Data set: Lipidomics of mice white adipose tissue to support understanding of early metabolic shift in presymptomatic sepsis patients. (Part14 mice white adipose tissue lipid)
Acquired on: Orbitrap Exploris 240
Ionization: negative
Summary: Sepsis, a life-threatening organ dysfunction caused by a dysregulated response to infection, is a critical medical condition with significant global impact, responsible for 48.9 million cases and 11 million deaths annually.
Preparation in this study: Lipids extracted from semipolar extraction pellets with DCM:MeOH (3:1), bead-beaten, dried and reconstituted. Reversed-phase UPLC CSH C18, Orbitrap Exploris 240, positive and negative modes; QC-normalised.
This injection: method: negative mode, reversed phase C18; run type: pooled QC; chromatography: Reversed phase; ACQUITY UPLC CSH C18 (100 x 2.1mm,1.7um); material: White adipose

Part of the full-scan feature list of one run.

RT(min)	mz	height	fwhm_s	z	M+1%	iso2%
3.28	651.103	1.5e7	5	1	52	36
3.28	449.079	1.1e7	3	1	23	5
3.28	571.111	9.7e6	5	1	54	65
3.29	670.028	1.4e7	5	1	54	66
3.29	680.057	9.1e6	5	1	47	31
3.29	661.997	6.2e6	4	1	43	31
3.29	659.999	5.4e6	5	1	59	-
3.31	223.028	7.5e6	5	-	-	-
3.33	731.066	1.0e7	3	1	69	54
3.33	297.047	3.4e6	6	-	-	-
3.34	641.107	5.4e6	3	1	53	42
3.34	821.115	4.2e6	4	1	79	64
3.35	717.105	2.0e7	3	1	63	49
3.35	671.099	1.4e7	3	1	61	46
3.35	785.092	4.0e6	4	1	62	-
3.39	657.138	1.7e7	4	1	58	41
3.45	725.125	1.4e7	6	1	59	-
3.45	727.096	1.2e7	6	1	67	52
3.45	735.996	9.1e6	6	1	52	99
3.45	674.128	6.3e6	5	1	63	42
3.45	739.992	4.3e6	6	1	41	20
3.46	521.082	2.6e8	4	1	49	33
3.46	611.132	7.1e7	4	1	59	42
3.46	671.099	2.9e7	3	1	57	44
3.46	567.088	1.7e7	4	1	44	30
3.46	647.109	1.3e7	5	1	59	73
3.46	1276.184	1.1e7	3	1	108	-
3.46	593.122	5.6e6	4	1	53	35
3.46	202.079	5.3e6	4	1	12	-
3.46	717.105	3.6e6	3	1	74	41
3.48	746.025	1.2e7	6	1	59	76
3.48	756.054	7.3e6	6	1	60	47
3.53	707.076	5.8e6	3	1	60	76
3.53	759.987	3.9e6	4	1	61	76
3.53	785.092	3.9e6	3	1	63	48
3.54	741.062	3.6e6	4	1	66	50
3.58	681.078	4.1e6	4	1	51	39
3.58	700.002	3.0e6	4	1	52	65
3.71	799.141	1.4e7	14	-	-	-
3.72	801.140	7.3e6	14	1	46	17
3.72	808.037	6.0e6	17	-	-	-
3.72	521.081	3.4e6	5	1	43	-
3.73	719.149	1.3e7	6	1	60	83
3.73	1421.264	7.1e6	6	1	98	80
3.73	1456.241	4.7e6	6	1	127	-
3.73	1420.264	4.7e6	7	-	-	-
3.74	729.178	3.3e8	5	1	66	55
3.74	313.078	1.9e8	5	1	23	14
3.74	239.060	1.3e8	5	-	-	-
3.74	387.097	7.4e7	5	1	31	20
3.74	223.028	5.6e7	5	-	-	-
3.74	240.059	1.8e7	5	1	8	6
3.74	297.047	1.7e7	5	-	-	-
3.74	241.057	1.4e7	5	-	-	-
3.74	800.142	8.5e6	14	-	-	-
3.74	755.174	7.3e6	5	1	64	51
3.74	224.027	6.8e6	5	1	9	6
3.74	298.047	3.6e6	5	-	-	-
3.74	1437.316	3.4e6	5	1	134	-
3.75	202.079	1.1e7	5	1	11	-
3.75	810.034	8.1e6	16	1	58	38
3.75	225.025	5.6e6	5	-	-	-
3.75	203.087	3.5e6	5	-	-	-
3.77	809.037	4.5e6	16	-	-	-
3.77	723.145	3.3e6	6	1	37	18
3.78	447.064	5.4e6	5	1	43	25
3.78	357.014	3.6e6	5	1	36	16
3.79	519.103	3.6e7	5	1	47	31
3.80	669.120	7.9e6	4	1	62	42
3.81	828.095	3.7e6	12	1	67	57
3.84	818.065	5.8e6	17	1	70	88
3.87	595.101	1.9e7	4	1	55	39
3.88	774.039	6.0e6	4	1	67	76
3.88	784.068	4.7e6	4	1	68	50
3.88	755.115	3.8e6	4	1	62	53
3.95	715.126	8.1e6	5	1	65	50
4.01	671.099	7.9e6	3	1	63	50
4.03	803.104	5.8e6	5	1	74	65
4.04	595.101	9.3e7	5	1	57	42
4.04	641.107	6.5e6	4	1	56	39
4.04	505.051	5.3e6	5	1	40	27
4.04	731.066	5.1e6	5	1	66	54
4.04	685.151	3.5e6	7	1	58	49
4.04	667.141	3.4e6	6	1	64	36
4.05	721.127	5.5e6	5	1	63	83
4.06	774.039	3.3e6	4	1	63	80
4.06	784.068	3.2e6	5	1	71	55
4.10	655.159	8.6e6	6	1	58	48
4.11	431.032	4.5e6	4	1	38	21
4.11	521.082	3.1e6	4	1	42	35
4.12	223.028	1.1e7	5	-	-	-
4.12	297.047	6.4e6	5	-	-	-
4.12	818.065	5.2e6	5	1	68	78
4.13	745.118	5.9e6	4	1	67	57
4.16	519.103	3.2e6	6	1	44	28
4.17	739.156	7.5e6	5	1	57	36
4.17	758.080	4.7e6	5	1	54	68
4.18	748.052	5.0e6	5	1	56	94
4.25	818.066	4.5e6	5	1	73	88
4.25	808.037	3.8e6	5	1	66	108
